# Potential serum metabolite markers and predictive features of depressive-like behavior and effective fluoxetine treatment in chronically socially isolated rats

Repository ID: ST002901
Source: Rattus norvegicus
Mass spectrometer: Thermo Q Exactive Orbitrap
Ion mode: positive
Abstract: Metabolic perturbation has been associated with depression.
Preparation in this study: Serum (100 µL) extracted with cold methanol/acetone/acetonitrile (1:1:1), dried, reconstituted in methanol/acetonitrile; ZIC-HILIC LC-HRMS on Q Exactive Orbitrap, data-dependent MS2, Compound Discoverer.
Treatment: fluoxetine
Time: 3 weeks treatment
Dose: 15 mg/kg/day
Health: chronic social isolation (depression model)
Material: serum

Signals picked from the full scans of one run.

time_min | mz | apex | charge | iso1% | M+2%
0.93 | 211.169 | 3.0e5 | - | - | -
0.93 | 145.101 | 2.8e5 | - | - | -
0.93 | 128.062 | 2.5e5 | - | - | -
0.93 | 282.278 | 2.2e5 | - | - | -
0.93 | 149.096 | 2.2e5 | - | - | -
0.93 | 151.111 | 1.9e5 | - | - | -
0.93 | 132.080 | 1.8e5 | - | - | -
0.93 | 159.116 | 1.5e5 | - | - | -
0.93 | 200.164 | 1.4e5 | - | - | -
0.93 | 223.132 | 1.0e5 | - | - | -
0.98 | 183.101 | 7.2e5 | - | - | -
0.98 | 169.086 | 5.5e5 | - | - | -
0.98 | 123.080 | 3.3e5 | - | - | -
0.98 | 235.169 | 2.9e5 | - | - | -
0.98 | 194.117 | 2.5e5 | - | - | -
0.98 | 251.163 | 1.8e5 | - | - | -
0.98 | 139.075 | 1.5e5 | - | - | -
0.98 | 195.138 | 1.4e5 | - | - | -
0.98 | 137.096 | 1.2e5 | - | - | -
0.98 | 279.158 | 1.2e5 | - | - | -
0.98 | 225.148 | 1.2e5 | - | - | -
0.98 | 167.106 | 1.2e5 | - | - | -
0.98 | 277.143 | 1.1e5 | - | - | -
0.98 | 153.091 | 1.1e5 | - | - | -
0.98 | 253.143 | 1.1e5 | - | - | -
0.98 | 209.117 | 1.0e5 | - | - | -
0.98 | 171.138 | 7.4e4 | - | - | -
1.04 | 74.060 | 1.6e6 | - | - | -
1.04 | 300.201 | 1.6e6 | - | - | -
1.04 | 60.045 | 1.6e6 | - | - | -
1.04 | 61.040 | 1.3e6 | - | - | -
1.04 | 84.057 | 1.1e6 | - | - | -
1.04 | 83.062 | 1.0e6 | - | - | -
1.04 | 130.065 | 1.0e6 | - | - | -
1.04 | 83.058 | 1.0e6 | - | - | -
1.04 | 83.063 | 9.8e5 | - | - | -
1.04 | 114.091 | 9.5e5 | - | - | -
1.04 | 283.174 | 8.4e5 | - | - | -
1.04 | 373.272 | 7.0e5 | - | - | -
1.04 | 226.143 | 4.5e5 | - | - | -
1.04 | 139.111 | 4.3e5 | - | - | -
1.04 | 212.128 | 4.1e5 | - | - | -
1.04 | 874.782 | 3.9e5 | 1 | 61 | -
1.04 | 83.064 | 3.6e5 | - | - | -
1.04 | 83.049 | 3.5e5 | - | - | -
1.04 | 168.101 | 3.1e5 | - | - | -
1.04 | 125.096 | 3.0e5 | - | - | -
1.04 | 872.767 | 2.9e5 | 1 | 70 | -
1.04 | 102.066 | 2.8e5 | - | - | -
1.04 | 67.042 | 2.3e5 | - | - | -
1.04 | 177.091 | 2.3e5 | - | - | -
1.04 | 466.351 | 2.0e5 | - | - | -
1.04 | 600.466 | 2.0e5 | - | - | -
1.04 | 101.071 | 1.9e5 | - | - | -
1.04 | 128.107 | 1.8e5 | - | - | -
1.04 | 898.782 | 1.8e5 | - | - | -
1.04 | 284.330 | 1.8e5 | - | - | -
1.04 | 102.055 | 1.6e5 | - | - | -
1.04 | 180.101 | 1.6e5 | - | - | -
1.04 | 251.185 | 1.4e5 | - | - | -
1.04 | 196.133 | 1.4e5 | - | - | -
1.04 | 224.128 | 1.4e5 | - | - | -
1.04 | 207.112 | 1.4e5 | - | - | -
1.04 | 182.117 | 1.2e5 | - | - | -
1.04 | 391.283 | 1.2e5 | - | - | -
1.04 | 209.128 | 1.1e5 | - | - | -
1.04 | 311.130 | 9.9e4 | - | - | -
1.04 | 214.143 | 9.6e4 | - | - | -
1.09 | 208.133 | 5.3e5 | - | - | -
1.09 | 184.075 | 4.4e5 | - | - | -
1.09 | 627.532 | 3.1e5 | - | - | -
1.09 | 170.117 | 3.1e5 | - | - | -
1.09 | 168.123 | 3.1e5 | - | - | -
1.09 | 189.102 | 2.2e5 | - | - | -
1.09 | 206.117 | 2.1e5 | - | - | -
1.09 | 222.148 | 2.0e5 | - | - | -
1.09 | 199.144 | 1.5e5 | - | - | -
1.09 | 83.064 | 1.3e5 | - | - | -
1.09 | 848.766 | 1.3e5 | - | - | -
1.09 | 83.052 | 1.2e5 | - | - | -
1.09 | 220.133 | 1.1e5 | - | - | -
1.09 | 83.067 | 9.7e4 | - | - | -
1.09 | 250.179 | 9.3e4 | - | - | -
1.15 | 256.090 | 1.2e6 | - | - | -
1.15 | 223.169 | 1.1e6 | - | - | -
1.15 | 137.071 | 6.1e5 | - | - | -
1.15 | 169.133 | 4.3e5 | - | - | -
1.15 | 216.159 | 3.2e5 | - | - | -
1.15 | 223.051 | 2.6e5 | - | - | -
1.15 | 192.138 | 2.5e5 | - | - | -
1.15 | 205.041 | 2.5e5 | - | - | -
1.15 | 388.132 | 1.0e5 | - | - | -
1.15 | 296.134 | 1.0e5 | - | - | -
1.15 | 153.065 | 1.0e5 | - | - | -
1.15 | 206.138 | 9.3e4 | - | - | -
1.15 | 108.081 | 8.4e4 | - | - | -
1.15 | 241.099 | 3.1e4 | - | - | -
1.21 | 386.135 | 3.0e5 | - | - | -
1.21 | 150.091 | 1.7e5 | - | - | -
1.21 | 100.039 | 4.4e4 | - | - | -
1.27 | 177.102 | 1.5e6 | 1 | 11 | -
1.27 | 183.101 | 1.1e6 | - | - | -
1.27 | 151.086 | 5.0e5 | - | - | -
1.27 | 111.055 | 3.9e5 | - | - | -
1.27 | 244.190 | 3.6e5 | - | - | -
1.27 | 158.096 | 1.4e5 | - | - | -
1.27 | 277.046 | 1.1e5 | - | - | -
1.27 | 130.061 | 7.5e4 | - | - | -
1.27 | 85.039 | 5.2e4 | - | - | -
1.27 | 131.089 | 2.5e4 | - | - | -
1.33 | 120.044 | 3.9e5 | - | - | -
1.33 | 138.055 | 2.5e5 | - | - | -
1.33 | 155.070 | 2.1e5 | - | - | -
1.33 | 228.159 | 1.3e5 | - | - | -
1.33 | 155.117 | 1.2e5 | - | - | -
1.33 | 386.252 | 7.5e4 | - | - | -
1.33 | 221.153 | 6.1e4 | - | - | -
1.39 | 166.086 | 1.0e6 | - | - | -
1.39 | 120.081 | 4.5e5 | - | - | -
1.39 | 251.084 | 4.4e5 | - | - | -
1.39 | 186.112 | 4.4e5 | - | - | -
1.39 | 240.159 | 4.1e5 | - | - | -
1.39 | 172.096 | 3.9e5 | - | - | -
1.39 | 208.096 | 3.6e5 | - | - | -
1.39 | 200.128 | 3.2e5 | - | - | -
1.39 | 424.305 | 3.0e5 | - | - | -
1.39 | 174.112 | 2.8e5 | - | - | -
1.39 | 230.138 | 2.3e5 | - | - | -
1.39 | 351.215 | 1.9e5 | - | - | -
1.39 | 154.086 | 1.7e5 | - | - | -
1.39 | 267.170 | 1.7e5 | - | - | -
1.39 | 214.143 | 1.6e5 | - | - | -
1.39 | 228.122 | 1.3e5 | - | - | -
1.39 | 222.112 | 1.3e5 | - | - | -
1.39 | 226.107 | 1.3e5 | - | - | -
1.39 | 322.200 | 1.2e5 | - | - | -
1.39 | 282.169 | 1.2e5 | - | - | -
1.39 | 202.143 | 1.2e5 | - | - | -
1.39 | 270.169 | 1.1e5 | - | - | -
1.39 | 242.138 | 1.1e5 | - | - | -
1.39 | 286.164 | 9.0e4 | - | - | -
1.39 | 272.148 | 8.0e4 | - | - | -
1.39 | 223.107 | 5.2e4 | - | - | -
1.39 | 150.055 | 5.1e4 | - | - | -
1.39 | 272.185 | 4.3e4 | - | - | -
1.44 | 140.107 | 6.2e5 | - | - | -
1.44 | 151.096 | 5.4e5 | - | - | -
1.44 | 563.264 | 3.2e5 | - | - | -
1.44 | 168.123 | 3.1e5 | - | - | -
1.44 | 162.091 | 1.5e5 | - | - | -
1.44 | 158.117 | 1.2e5 | - | - | -
1.44 | 251.185 | 1.1e5 | - | - | -
1.44 | 188.128 | 8.1e4 | - | - | -
1.50 | 256.175 | 1.3e6 | - | - | -
1.50 | 146.980 | 1.0e6 | 1 | 4 | -
1.50 | 297.143 | 7.5e5 | - | - | -
1.50 | 226.143 | 6.4e5 | - | - | -
1.50 | 235.107 | 4.4e5 | - | - | -
1.50 | 209.101 | 3.2e5 | - | - | -
1.50 | 448.304 | 2.6e5 | - | - | -
1.50 | 315.194 | 1.7e5 | - | - | -
1.50 | 430.294 | 8.3e4 | - | - | -
1.50 | 300.180 | 7.7e4 | - | - | -
1.50 | 181.085 | 3.9e4 | - | - | -
1.50 | 304.174 | 3.9e4 | - | - | -
1.55 | 130.065 | 1.6e6 | - | - | -
1.55 | 124.039 | 1.3e6 | - | - | -
1.55 | 355.262 | 1.2e6 | - | - | -
1.55 | 344.226 | 1.2e6 | - | - | -
1.55 | 146.081 | 1.1e6 | - | - | -
1.55 | 125.070 | 1.1e6 | - | - | -
1.55 | 373.272 | 1.0e6 | - | - | -
1.55 | 118.086 | 9.5e5 | - | - | -
1.55 | 89.071 | 9.4e5 | - | - | -
1.55 | 119.060 | 8.9e5 | - | - | -
1.55 | 60.045 | 8.8e5 | - | - | -
1.55 | 196.096 | 8.8e5 | - | - | -
1.55 | 233.127 | 8.3e5 | - | - | -
1.55 | 300.200 | 7.5e5 | - | - | -
1.55 | 158.081 | 6.8e5 | - | - | -
1.55 | 61.040 | 6.2e5 | - | - | -
1.55 | 137.071 | 6.2e5 | - | - | -
1.55 | 164.070 | 5.4e5 | - | - | -
1.55 | 112.075 | 5.3e5 | - | - | -
1.55 | 152.070 | 4.2e5 | - | - | -
1.55 | 124.075 | 3.6e5 | - | - | -
1.55 | 144.102 | 3.2e5 | - | - | -
1.55 | 198.112 | 2.9e5 | - | - | -
1.55 | 183.112 | 2.7e5 | - | - | -
1.55 | 125.096 | 2.7e5 | - | - | -
1.55 | 212.128 | 2.6e5 | - | - | -
1.55 | 155.081 | 2.6e5 | - | - | -
1.55 | 261.122 | 2.5e5 | - | - | -
1.55 | 206.117 | 2.5e5 | - | - | -
1.55 | 188.091 | 2.4e5 | - | - | -
1.55 | 251.138 | 2.0e5 | - | - | -
1.55 | 149.071 | 2.0e5 | - | - | -
1.55 | 227.138 | 2.0e5 | - | - | -
1.55 | 142.086 | 1.9e5 | - | - | -
1.55 | 80.049 | 1.9e5 | - | - | -
1.55 | 194.081 | 1.8e5 | - | - | -
1.55 | 255.112 | 1.7e5 | - | - | -
1.55 | 220.096 | 1.6e5 | - | - | -
1.55 | 140.070 | 1.6e5 | - | - | -
1.55 | 391.283 | 1.6e5 | - | - | -
1.55 | 148.075 | 1.4e5 | - | - | -
1.55 | 244.117 | 1.4e5 | - | - | -
1.55 | 211.107 | 1.4e5 | - | - | -
1.55 | 179.081 | 1.4e5 | - | - | -
1.55 | 79.041 | 1.2e5 | - | - | -
1.55 | 136.075 | 1.1e5 | - | - | -
1.55 | 214.107 | 1.1e5 | - | - | -
1.55 | 144.065 | 1.0e5 | - | - | -
1.55 | 163.086 | 9.6e4 | - | - | -
1.55 | 206.081 | 8.6e4 | - | - | -
1.55 | 371.257 | 8.2e4 | - | - | -
1.55 | 216.122 | 8.0e4 | - | - | -
1.55 | 258.133 | 7.1e4 | - | - | -
1.55 | 190.107 | 6.6e4 | - | - | -
1.55 | 127.039 | 5.0e4 | - | - | -
1.55 | 126.055 | 4.9e4 | - | - | -
1.60 | 160.075 | 1.2e6 | - | - | -
1.60 | 247.107 | 1.2e6 | - | - | -
1.60 | 206.138 | 1.2e6 | - | - | -
1.60 | 132.065 | 1.1e6 | - | - | -
1.60 | 169.097 | 5.1e5 | - | - | -
1.60 | 213.123 | 3.3e5 | - | - | -
1.60 | 225.123 | 3.0e5 | - | - | -
1.60 | 188.070 | 2.7e5 | - | - | -
1.60 | 208.133 | 2.6e5 | - | - | -
1.60 | 110.060 | 2.4e5 | - | - | -
1.60 | 141.065 | 2.2e5 | - | - | -
1.60 | 114.055 | 2.0e5 | - | - | -
1.60 | 128.070 | 2.0e5 | - | - | -
1.60 | 181.097 | 2.0e5 | - | - | -
1.60 | 170.081 | 1.9e5 | - | - | -
1.60 | 301.117 | 1.9e5 | - | - | -
1.60 | 159.091 | 1.8e5 | - | - | -
1.60 | 76.039 | 1.2e5 | - | - | -
1.60 | 122.084 | 1.1e5 | - | - | -
1.60 | 205.097 | 1.0e5 | - | - | -
1.60 | 182.081 | 7.2e4 | - | - | -
1.60 | 93.045 | 6.4e4 | - | - | -
1.60 | 83.080 | 6.2e4 | - | - | -
1.66 | 104.070 | 5.0e5 | - | - | -
1.66 | 174.112 | 4.2e5 | - | - | -
1.66 | 128.107 | 2.5e5 | - | - | -
1.66 | 189.094 | 2.4e5 | - | - | -
1.66 | 232.117 | 1.1e5 | - | - | -
1.66 | 161.070 | 9.3e4 | - | - | -
1.66 | 237.123 | 9.3e4 | - | - | -
1.66 | 151.075 | 8.0e4 | - | - | -
1.66 | 122.060 | 7.5e4 | - | - | -
1.71 | 151.086 | 4.9e5 | - | - | -
1.71 | 134.096 | 4.6e5 | - | - | -
1.71 | 195.112 | 4.5e5 | - | - | -
1.71 | 432.279 | 3.7e5 | - | - | -
1.71 | 299.138 | 3.3e5 | 1 | 19 | -
1.71 | 170.059 | 2.5e5 | - | - | -
1.71 | 135.091 | 2.4e5 | - | - | -
1.71 | 246.133 | 2.3e5 | - | - | -
1.71 | 191.081 | 1.6e5 | - | - | -
1.71 | 134.060 | 1.4e5 | - | - | -
1.71 | 204.068 | 1.0e5 | - | - | -
1.71 | 83.051 | 7.3e4 | - | - | -
1.71 | 147.091 | 6.8e4 | - | - | -
1.71 | 384.346 | 5.7e4 | - | - | -
1.77 | 139.050 | 1.4e6 | - | - | -
1.77 | 202.107 | 1.1e6 | - | - | -
1.77 | 184.096 | 7.5e5 | - | - | -
1.77 | 83.058 | 4.7e5 | - | - | -
1.77 | 126.091 | 2.7e5 | - | - | -
1.77 | 96.044 | 1.9e5 | - | - | -
1.77 | 171.112 | 1.1e5 | - | - | -
1.77 | 167.081 | 9.8e4 | - | - | -
1.77 | 299.159 | 5.4e4 | - | - | -
1.77 | 105.953 | 2.7e4 | - | - | -
1.82 | 178.063 | 6.7e5 | - | - | -
1.82 | 114.091 | 4.5e5 | - | - | -
1.82 | 135.055 | 4.3e5 | - | - | -
1.82 | 178.089 | 4.0e5 | - | - | -
1.82 | 175.047 | 2.9e5 | - | - | -
1.82 | 84.081 | 2.3e5 | - | - | -
1.82 | 133.076 | 2.2e5 | - | - | -
1.82 | 168.065 | 1.6e5 | - | - | -
1.82 | 278.210 | 1.2e5 | - | - | -
1.82 | 222.148 | 3.4e4 | - | - | -
1.88 | 245.149 | 1.1e6 | 1 | 10 | -
1.88 | 104.107 | 8.7e5 | - | - | -
1.88 | 255.064 | 5.8e5 | - | - | -
1.88 | 74.096 | 3.6e5 | - | - | -
1.88 | 121.076 | 1.3e5 | - | - | -
1.93 | 464.299 | 6.6e5 | - | - | -
1.93 | 342.335 | 4.5e5 | - | - | -
1.93 | 243.101 | 4.1e5 | - | - | -
1.93 | 128.061 | 3.5e5 | - | - | -
1.93 | 476.305 | 3.4e5 | - | - | -
1.93 | 340.084 | 2.8e5 | - | - | -
1.93 | 370.366 | 2.2e5 | - | - | -
1.93 | 102.055 | 2.1e5 | - | - | -
1.93 | 101.071 | 1.4e5 | - | - | -
1.93 | 390.335 | 1.4e5 | - | - | -
1.93 | 83.069 | 9.7e4 | - | - | -
1.93 | 83.068 | 8.6e4 | - | - | -
1.93 | 85.067 | 7.3e4 | - | - | -
1.93 | 103.955 | 6.8e4 | - | - | -
1.93 | 106.052 | 5.1e4 | - | - | -
1.93 | 107.060 | 5.0e4 | - | - | -
1.99 | 127.050 | 1.4e6 | - | - | -
1.99 | 173.128 | 2.8e5 | - | - | -
1.99 | 199.107 | 2.4e5 | - | - | -
1.99 | 176.037 | 6.7e4 | - | - | -
1.99 | 209.128 | 4.5e4 | - | - | -
1.99 | 82.042 | 4.3e4 | - | - | -
1.99 | 124.100 | 3.8e4 | - | - | -
1.99 | 251.185 | 3.4e4 | - | - | -
1.99 | 71.013 | 2.8e4 | - | - | -
2.04 | 163.030 | 1.6e6 | 1 | 8 | 29
2.04 | 165.046 | 9.5e5 | - | - | -
2.04 | 151.031 | 6.5e5 | 1 | 8 | 22
2.04 | 128.062 | 6.1e5 | - | - | -
2.04 | 83.063 | 5.8e5 | - | - | -
2.04 | 125.107 | 4.7e5 | - | - | -
2.04 | 248.083 | 4.3e5 | 1 | 12 | 27
2.04 | 263.102 | 4.2e5 | - | - | -
2.04 | 64.016 | 4.1e5 | - | - | -
2.04 | 140.026 | 4.0e5 | - | - | -
2.04 | 115.054 | 3.7e5 | - | - | -
2.04 | 156.102 | 3.0e5 | - | - | -
2.04 | 143.118 | 2.9e5 | - | - | -
2.04 | 105.042 | 2.8e5 | - | - | -
2.04 | 191.117 | 2.8e5 | - | - | -
2.04 | 154.077 | 2.7e5 | - | - | -
2.04 | 155.081 | 2.6e5 | - | - | -
2.04 | 143.085 | 2.3e5 | - | - | -
2.04 | 180.101 | 2.1e5 | - | - | -
2.04 | 246.096 | 1.9e5 | - | - | -
2.04 | 520.331 | 1.8e5 | - | - | -
2.04 | 125.010 | 1.5e5 | - | - | -
2.04 | 152.026 | 1.4e5 | - | - | -
2.04 | 648.314 | 1.4e5 | - | - | -
2.04 | 182.036 | 1.1e5 | - | - | -
2.04 | 178.041 | 1.0e5 | - | - | -
2.04 | 144.057 | 9.8e4 | - | - | -
2.04 | 142.065 | 7.3e4 | - | - | -
2.04 | 167.039 | 5.7e4 | - | - | -
2.04 | 159.112 | 4.7e4 | - | - | -
2.04 | 127.053 | 4.7e4 | - | - | -
2.04 | 542.843 | 4.5e4 | - | - | -
2.04 | 205.041 | 4.4e4 | - | - | -
2.04 | 67.054 | 4.2e4 | - | - | -
2.04 | 96.057 | 4.2e4 | - | - | -
2.04 | 180.038 | 3.9e4 | - | - | -
2.04 | 226.042 | 3.3e4 | - | - | -
2.10 | 189.046 | 1.4e6 | 1 | 14 | 32
2.10 | 165.010 | 1.3e6 | 1 | 9 | 27
2.10 | 224.074 | 1.1e6 | 1 | 7 | 44
2.10 | 164.074 | 6.2e5 | - | - | -
2.10 | 224.068 | 6.0e5 | 1 | 24 | 72
2.10 | 141.010 | 4.4e5 | - | - | -
2.10 | 387.149 | 4.0e5 | - | - | -
2.10 | 207.049 | 3.6e5 | - | - | -
2.10 | 129.070 | 3.6e5 | 1 | 9 | -
2.10 | 138.994 | 3.6e5 | - | - | -
2.10 | 167.073 | 3.2e5 | - | - | -
2.10 | 224.101 | 2.3e5 | - | - | -
2.10 | 486.178 | 2.1e5 | - | - | -
2.10 | 168.080 | 1.8e5 | - | - | -
2.10 | 224.062 | 1.6e5 | - | - | -
2.10 | 166.034 | 1.3e5 | - | - | -
2.10 | 143.007 | 1.3e5 | - | - | -
2.10 | 96.044 | 1.2e5 | - | - | -
2.10 | 130.077 | 1.1e5 | - | - | -
2.10 | 209.043 | 1.0e5 | - | - | -
2.10 | 140.991 | 9.7e4 | - | - | -
2.10 | 83.052 | 8.4e4 | - | - | -
2.10 | 285.097 | 7.5e4 | - | - | -
2.10 | 110.020 | 7.3e4 | - | - | -
2.10 | 171.080 | 6.4e4 | - | - | -
2.10 | 114.010 | 6.4e4 | - | - | -
2.10 | 89.038 | 5.5e4 | - | - | -
2.10 | 138.009 | 5.0e4 | - | - | -
2.10 | 223.075 | 4.8e4 | - | - | -
2.10 | 143.073 | 4.3e4 | - | - | -
2.10 | 98.999 | 3.7e4 | - | - | -
2.10 | 154.023 | 3.2e4 | - | - | -
2.15 | 376.133 | 5.9e5 | - | - | -
2.15 | 251.102 | 3.8e5 | - | - | -
2.15 | 136.061 | 3.1e5 | - | - | -
2.15 | 118.065 | 2.6e5 | - | - | -
2.15 | 219.174 | 2.2e5 | - | - | -
2.15 | 390.149 | 2.2e5 | - | - | -
2.15 | 144.093 | 1.7e5 | - | - | -
2.15 | 475.181 | 1.4e5 | - | - | -
2.15 | 172.088 | 1.2e5 | - | - | -
2.15 | 224.052 | 9.8e4 | - | - | -
2.15 | 224.119 | 9.5e4 | - | - | -
2.15 | 224.111 | 6.6e4 | - | - | -
2.15 | 542.822 | 5.9e4 | - | - | -
2.15 | 246.065 | 4.1e4 | - | - | -
